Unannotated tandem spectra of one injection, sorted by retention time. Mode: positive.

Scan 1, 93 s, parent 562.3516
'562.3522','67' / '556.4463','11' / '556.3057','39' / '539.4233','3' / '498.3473','100' / '497.3467','6' / '480.3340','9' / '415.2859','81' / '195.0359','8' / '186.0768','3' / '184.0728','49'

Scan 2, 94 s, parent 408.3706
'408.3680','7' / '336.3055','16' / '319.2870','100' / '151.0962','22'

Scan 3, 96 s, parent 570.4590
'570.4600','9' / '554.3948','5' / '496.3423','100' / '478.3323','11' / '184.0735','20'

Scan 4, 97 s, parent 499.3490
'499.3516','100' / '482.4083','7' / '481.3429','7' / '426.3597','86' / '283.1784','4' / '187.0825','4' / '186.0800','9' / '185.0766','10' / '184.0734','12'

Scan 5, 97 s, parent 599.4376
'599.4436','100' / '506.3625','39' / '506.2746','2' / '499.3515','67' / '482.4138','2' / '481.3378','4' / '465.3842','4' / '426.3601','25' / '186.0784','2' / '184.0720','9' / '104.1077','18'

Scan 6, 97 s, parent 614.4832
'614.4886','29' / '600.4627','100' / '600.3249','24' / '599.4433','76' / '599.2079','3' / '597.4570','9' / '583.4435','14' / '555.1727','6' / '540.3076','5' / '518.3257','20' / '506.3649','21' / '499.3557','37' / '459.2514','10' / '437.2019','5' / '426.3555','14' / '177.1109','5'

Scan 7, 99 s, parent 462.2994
'462.3001','100' / '445.1335','2' / '444.2895','11' / '427.3071','2' / '388.2629','2' / '359.0276','1' / '341.0287','2' / '308.2974','16' / '290.2874','17' / '247.2417','3' / '178.1558','1' / '173.0191','1' / '155.0113','2' / '147.1188','1'

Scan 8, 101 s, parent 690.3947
'534.2977','39' / '496.3422','100' / '478.3317','6' / '475.2238','7' / '184.0735','9'

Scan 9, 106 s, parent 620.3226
'620.3255','100' / '560.3051','12' / '560.2127','3' / '512.4182','24' / '512.3668','5' / '504.2779','7' / '501.2288','2' / '495.3909','12' / '475.2140','4' / '457.2080','2' / '445.2040','3' / '426.3593','4' / '339.2914','2' / '339.2252','2' / '327.2019','1' / '321.2115','2' / '184.0736','6' / '104.1082','2'

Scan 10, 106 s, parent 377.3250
'377.3275','100' / '316.9981','1' / '295.1902','1' / '294.1611','1' / '292.9828','5' / '274.9762','14' / '256.9657','12' / '251.0013','2' / '232.9714','1' / '195.1236','20' / '177.1133','2' / '151.0962','3' / '146.8702','2' / '89.0590','4' / '85.1030','2' / '71.0852','4' / '59.0633','3' / '57.0722','5'

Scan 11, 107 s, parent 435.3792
'435.3813','19' / '394.3551','17' / '377.3278','100' / '195.1230','10' / '59.0635','10'

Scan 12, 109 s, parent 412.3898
'412.3934','19' / '350.3253','16' / '343.1982','23' / '333.3011','100' / '282.2804','3' / '218.0218','7' / '217.0193','4' / '151.0962','9' / '59.0634','38'

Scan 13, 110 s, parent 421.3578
'412.3914','29' / '412.0604','7' / '350.3274','18' / '343.1954','21' / '333.3018','100' / '320.1933','4' / '218.0224','8' / '217.0224','8' / '59.0625','12'

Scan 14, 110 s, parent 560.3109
'560.3175','82' / '548.3712','20' / '548.3168','12' / '510.3589','100' / '501.2437','15' / '492.3464','6' / '489.2405','3' / '195.0370','4' / '184.0739','17'

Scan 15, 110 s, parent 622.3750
'560.4111','7' / '560.3187','100' / '560.2046','7' / '548.3909','4' / '548.3710','12' / '548.3089','9' / '510.3584','67' / '502.3195','4' / '501.2407','20' / '496.3383','4' / '492.3356','6' / '184.0735','85'

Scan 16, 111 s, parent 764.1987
'764.2094','21' / '622.4136','100' / '570.1750','37' / '560.3168','27' / '510.3594','16' / '501.2611','3' / '184.0738','27'

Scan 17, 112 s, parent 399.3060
'399.3099','100' / '363.3118','10' / '363.2823','5' / '363.2342','2' / '363.2020','2' / '336.3273','8' / '333.3352','2' / '333.3038','9' / '321.2264','5' / '319.3041','4' / '299.1648','2' / '282.2809','36' / '282.1895','3' / '252.2636','3' / '251.0590','2' / '251.0474','6' / '199.0723','2' / '195.1253','2'

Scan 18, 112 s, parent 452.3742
'452.3740','32' / '399.3091','100' / '399.2539','9' / '363.3126','5' / '363.2650','3' / '336.3412','4' / '333.3118','3' / '321.2296','7' / '282.2816','19' / '239.1522','5' / '85.0308','4'

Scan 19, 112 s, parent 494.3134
'452.3769','52' / '435.3737','4' / '399.3116','76' / '399.2624','6' / '363.3073','4' / '333.3042','4' / '300.2927','3' / '282.2784','15' / '239.1488','4' / '195.0357','100'

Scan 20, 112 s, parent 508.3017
'494.3232','19' / '494.1523','3' / '491.2878','6' / '471.1610','5' / '452.3773','44' / '452.3240','9' / '399.3310','4' / '399.3103','41' / '367.2865','100' / '308.2966','4' / '282.2802','16' / '195.0353','96'

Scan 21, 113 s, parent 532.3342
'532.3405','100' / '508.4543','2' / '508.3864','2' / '508.3075','18' / '494.4254','3' / '494.3206','2' / '491.3063','1' / '473.2654','32' / '452.3740','6' / '399.3125','7' / '391.3186','1' / '367.2861','35' / '327.2930','8' / '282.2788','3' / '195.0361','8' / '146.9822','7' / '104.1069','2'

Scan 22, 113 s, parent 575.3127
'575.3149','58' / '538.3542','100' / '538.2098','3' / '532.3945','4' / '532.3372','28' / '480.3465','62' / '478.1943','3' / '473.2605','10' / '184.0728','39' / '59.0637','13'

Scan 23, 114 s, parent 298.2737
'298.2726','100' / '292.9877','9' / '281.2372','19' / '280.2469','38' / '275.9774','8' / '274.9761','44' / '263.2290','19' / '256.9661','69' / '256.1336','8' / '238.9976','11' / '217.0181','13' / '214.9513','13' / '196.9163','13' / '195.0358','10' / '193.1129','8' / '169.8925','7' / '163.0738','11' / '59.0630','15'

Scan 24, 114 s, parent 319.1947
'319.1956','100' / '317.1779','1' / '301.2897','2' / '298.2959','1' / '298.2757','4' / '298.2487','1' / '298.1871','1' / '292.9865','1' / '281.1402','1' / '274.9740','2' / '256.9678','1' / '196.9166','1' / '185.0482','1' / '151.0956','4' / '89.0620','2' / '71.0873','1' / '57.0717','1' / '56.9689','1'

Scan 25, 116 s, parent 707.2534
'707.2530','100' / '604.1990','6' / '517.3888','10' / '517.3700','15' / '517.2614','13' / '517.1781','4' / '513.2228','11' / '476.2461','6' / '458.2931','9' / '445.0245','64' / '427.0138','44' / '363.3144','24' / '355.2841','8' / '342.9219','8' / '338.2055','6' / '324.9101','5' / '320.1975','7' / '269.0056','5'

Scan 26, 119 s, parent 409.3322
'409.3334','49' / '392.3464','5' / '391.3206','7' / '352.3224','100' / '336.3257','22' / '335.2961','64' / '319.2986','18' / '317.2869','5' / '307.2256','5' / '301.2888','6' / '247.1692','5' / '191.1074','6' / '177.0895','11' / '165.0907','14' / '163.0742','5' / '151.0750','15' / '71.0880','6' / '57.0727','5'

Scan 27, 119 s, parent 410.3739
'410.3762','100' / '392.3463','3' / '369.2094','4' / '352.3224','39' / '336.3258','7' / '335.2976','26' / '319.3003','7' / '317.2827','3' / '279.1983','4' / '251.1669','5' / '191.1059','4' / '179.1055','4' / '177.0900','6' / '165.0910','6' / '163.0743','5' / '151.0742','5' / '149.0228','5' / '59.0634','99'

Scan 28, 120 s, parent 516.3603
'516.3646','12' / '510.3578','63' / '492.3470','27' / '457.2903','4' / '433.2779','3' / '327.2913','10' / '184.0739','100'

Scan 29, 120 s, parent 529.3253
'516.3682','37' / '510.3591','100' / '492.3479','41' / '463.2130','4' / '457.2893','17' / '433.2766','5' / '413.2670','5' / '327.2922','16' / '184.0734','46' / '104.1071','5'

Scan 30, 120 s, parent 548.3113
'548.3136','100' / '546.5821','1' / '530.3574','4' / '529.3420','3' / '516.3668','6' / '510.3588','16' / '492.3472','10' / '492.2778','3' / '489.2357','20' / '463.2122','1' / '457.2927','4' / '433.2752','1' / '433.2147','1' / '327.2894','3' / '195.0365','4' / '184.0731','15' / '162.9509','1' / '104.1069','5'

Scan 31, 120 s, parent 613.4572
'613.4575','100' / '548.3718','48' / '548.3127','96' / '510.3597','10' / '492.3452','4' / '492.2766','4' / '489.2419','18' / '184.0742','7' / '104.1073','9'

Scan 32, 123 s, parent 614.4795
'614.4838','100' / '612.5433','1' / '597.4600','16' / '594.3783','30' / '555.1696','9' / '554.3214','2' / '532.3395','15' / '511.2354','2' / '496.1560','2' / '473.2641','6' / '451.2190','4' / '415.2545','5' / '374.3047','1' / '315.2891','1' / '271.2642','1' / '184.0735','4' / '177.1125','2'

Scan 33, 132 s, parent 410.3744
'410.3753','87' / '355.3184','8' / '355.2842','38' / '355.2204','7' / '352.3226','56' / '337.2749','22' / '337.2561','6' / '335.2966','38' / '331.2177','9' / '317.2846','6' / '314.2069','8' / '313.2070','51' / '295.1953','10' / '263.2379','22' / '245.2263','16' / '175.1486','5' / '149.0231','18' / '59.0636','100'

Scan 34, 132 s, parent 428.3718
'428.3760','100' / '410.3739','64' / '410.2439','4' / '369.3051','7' / '355.3225','12' / '355.2839','24' / '355.2504','5' / '352.3214','28' / '337.2744','20' / '335.2957','31' / '331.2150','6' / '313.2054','22' / '309.2754','12' / '295.1952','6' / '263.2370','15' / '245.2230','6' / '149.0214','5' / '85.0290','8'

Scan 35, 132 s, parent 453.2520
'438.3787','41' / '438.2973','16' / '428.3764','50' / '421.3551','100' / '420.2878','7' / '410.3730','23' / '378.2052','8' / '355.2856','5' / '352.3227','10' / '337.2045','9' / '319.1986','17' / '314.2079','17' / '313.2076','12' / '296.1965','5' / '271.2617','6' / '266.2856','6' / '259.0640','12' / '239.1487','27'

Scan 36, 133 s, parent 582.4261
'582.4228','3' / '546.3566','100' / '524.3716','41' / '494.3625','11' / '487.2785','29' / '471.1963','4' / '464.3155','10' / '341.3077','16' / '184.0730','22' / '146.9827','3'

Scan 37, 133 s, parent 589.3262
'589.3275','13' / '582.4315','5' / '546.3514','100' / '524.3737','59' / '506.3577','3' / '494.3623','10' / '487.2817','30' / '482.4091','4' / '464.3178','12' / '395.0751','9' / '341.3092','13' / '184.0730','38'

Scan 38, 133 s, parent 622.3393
'622.3394','51' / '589.4321','8' / '589.3306','17' / '562.3148','4' / '546.3547','100' / '524.3727','61' / '506.2948','5' / '494.3590','10' / '487.2829','36' / '465.3820','4' / '464.3233','10' / '453.1964','6' / '395.0714','7' / '341.3095','17' / '310.3139','5' / '219.0557','10' / '184.0743','20' / '162.9487','4'

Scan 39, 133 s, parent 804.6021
'804.6015','100' / '622.4205','9' / '622.3397','60' / '604.0363','7' / '589.4323','6' / '589.3256','20' / '582.4193','9' / '562.3187','5' / '546.3533','60' / '524.4258','6' / '524.3751','34' / '487.2820','25' / '477.2314','4' / '447.2201','5' / '446.0294','7' / '395.0717','7' / '341.3058','7' / '184.0733','13'

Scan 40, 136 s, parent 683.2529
'683.2516','50' / '524.3722','100' / '506.3631','8' / '445.0223','38' / '427.0130','27' / '342.9187','4' / '184.0732','43'

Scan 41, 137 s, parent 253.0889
'253.0901','9' / '195.0365','100' / '134.9792','3' / '116.9689','38' / '59.0636','43'

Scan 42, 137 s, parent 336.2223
'313.2054','13' / '295.1950','12' / '253.0896','8' / '195.0363','100'

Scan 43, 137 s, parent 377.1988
'377.2006','21' / '372.3212','9' / '372.3060','5' / '372.0572','7' / '355.3224','7' / '355.2836','20' / '337.2778','29' / '336.2227','15' / '331.2139','9' / '313.2074','100' / '295.1955','81' / '283.2654','8' / '274.9826','5' / '263.2372','57' / '256.9650','9' / '253.0940','5' / '245.2280','32' / '195.0364','26'

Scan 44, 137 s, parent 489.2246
'489.2202','73' / '452.3174','82' / '434.3142','9' / '394.3558','14' / '377.3285','100' / '377.2598','24' / '331.2208','16' / '313.2088','57' / '311.0167','14' / '298.3120','15' / '295.1942','15' / '280.2995','34' / '269.0060','18' / '263.2358','15' / '250.9927','11' / '232.9858','25' / '195.1256','12' / '195.0383','9'

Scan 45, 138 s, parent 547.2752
'547.2822','34' / '489.3438','12' / '489.2252','100' / '488.2856','21' / '452.3805','11' / '452.3139','44' / '445.0197','14' / '394.3572','13' / '377.3286','43' / '377.2655','21' / '313.2060','27' / '298.3087','10' / '280.3001','21' / '269.0047','29' / '250.9950','15' / '232.9850','20' / '195.0364','11' / '146.8740','11'

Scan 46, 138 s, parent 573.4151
'573.4157','33' / '547.3566','81' / '547.3267','6' / '547.2844','8' / '489.2255','100' / '488.2856','29' / '487.0336','12' / '471.1975','7' / '453.1855','14' / '452.3176','26' / '445.0251','17' / '377.3280','21' / '377.2674','8' / '313.2072','12' / '280.2971','8' / '269.0060','31' / '250.9947','17' / '195.0361','16'

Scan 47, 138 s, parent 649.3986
'573.4185','100' / '573.2638','13' / '573.2379','12' / '547.3549','82' / '547.2791','21' / '489.2243','73' / '488.2850','18' / '487.2818','14' / '471.1948','29' / '453.1798','18' / '452.3181','33' / '445.0217','21' / '377.3346','31' / '377.2770','17' / '342.3098','12' / '319.1960','13' / '269.0056','13' / '195.0366','17'

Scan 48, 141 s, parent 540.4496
'540.4471','100' / '523.4188','19' / '522.3735','4' / '482.3308','3' / '480.2014','3' / '341.3020','3' / '327.2028','42' / '237.0833','36' / '221.1377','3' / '195.0353','84' / '184.0726','3' / '177.1129','10' / '133.0854','3'

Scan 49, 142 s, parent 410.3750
'410.3769','57' / '149.0228','21' / '59.0629','100'

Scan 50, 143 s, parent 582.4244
'582.4270','10' / '524.3730','100' / '506.3629','7' / '184.0736','11'

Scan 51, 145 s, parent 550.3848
'550.3886','10' / '546.3535','100' / '487.2808','94' / '341.3069','11' / '184.0729','3'

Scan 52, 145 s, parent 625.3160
'625.3163','16' / '562.3274','100' / '550.3893','8' / '546.3548','32' / '506.2918','4' / '503.2558','19' / '487.2805','24'

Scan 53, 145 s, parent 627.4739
'627.4741','100' / '625.4529','7' / '625.3160','17' / '562.3287','58' / '550.3820','4' / '546.3518','14' / '506.2872','2' / '503.2551','13' / '487.2807','13' / '104.1077','13'

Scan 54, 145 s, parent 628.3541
'628.3524','31' / '625.5031','3' / '625.4536','8' / '625.3398','10' / '625.3129','24' / '611.4747','16' / '568.3262','6' / '562.3676','4' / '562.3278','100' / '562.2855','5' / '550.3870','5' / '546.3520','66' / '503.2560','22' / '487.2824','39' / '465.2378','13' / '415.2580','8' / '177.1112','5' / '104.1067','20'

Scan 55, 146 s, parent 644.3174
'628.4904','100' / '628.3499','18' / '627.4720','88' / '625.3167','14' / '611.4827','10' / '562.3264','30' / '546.3533','32' / '541.2159','8' / '503.2591','9' / '487.2801','19' / '465.2454','3' / '415.2643','5'

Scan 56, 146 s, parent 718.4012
'718.4029','18' / '644.3269','4' / '628.4873','16' / '627.4749','10' / '562.3284','3' / '546.3563','3' / '524.3734','100' / '506.3634','6' / '184.0736','8'

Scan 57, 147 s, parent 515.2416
'515.2401','92' / '497.3436','7' / '482.3239','100' / '464.3131','26' / '421.2719','6' / '385.2873','11' / '341.3063','92' / '310.3123','9' / '269.0054','9' / '250.9936','9' / '232.9839','10' / '148.8886','3'

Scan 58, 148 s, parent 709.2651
'709.2688','100' / '584.4741','70' / '584.4122','3' / '567.4470','21' / '526.3797','68' / '525.3770','10' / '515.2410','9' / '508.3655','4' / '445.0234','65' / '427.0128','47' / '371.2282','5' / '342.9189','6' / '324.9051','4' / '269.0060','3' / '250.9950','2' / '232.9844','3' / '184.0732','3' / '146.8731','2'

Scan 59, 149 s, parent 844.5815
'844.5758','100' / '826.5417','1' / '786.5988','1' / '709.4369','2' / '709.3806','1' / '709.2689','26' / '650.1381','5' / '584.4745','4' / '567.4401','1' / '562.3189','3' / '526.3762','4' / '506.2913','2' / '477.2311','1' / '445.0233','18' / '427.0107','6' / '360.9313','2' / '342.9197','2' / '184.0731','2'

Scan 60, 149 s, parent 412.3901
'412.3914','100' / '376.3226','15' / '371.2282','70' / '354.2263','3' / '311.0150','3' / '218.0216','81' / '217.0184','65' / '59.0633','98'

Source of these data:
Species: Rattus norvegicus
Preparation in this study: Lipid extraction from supraspinatus muscle.
Sample: setting: right shoulder; time: 10 days after surgery; material: supraspinatus muscle; health: rotator cuff tear
Data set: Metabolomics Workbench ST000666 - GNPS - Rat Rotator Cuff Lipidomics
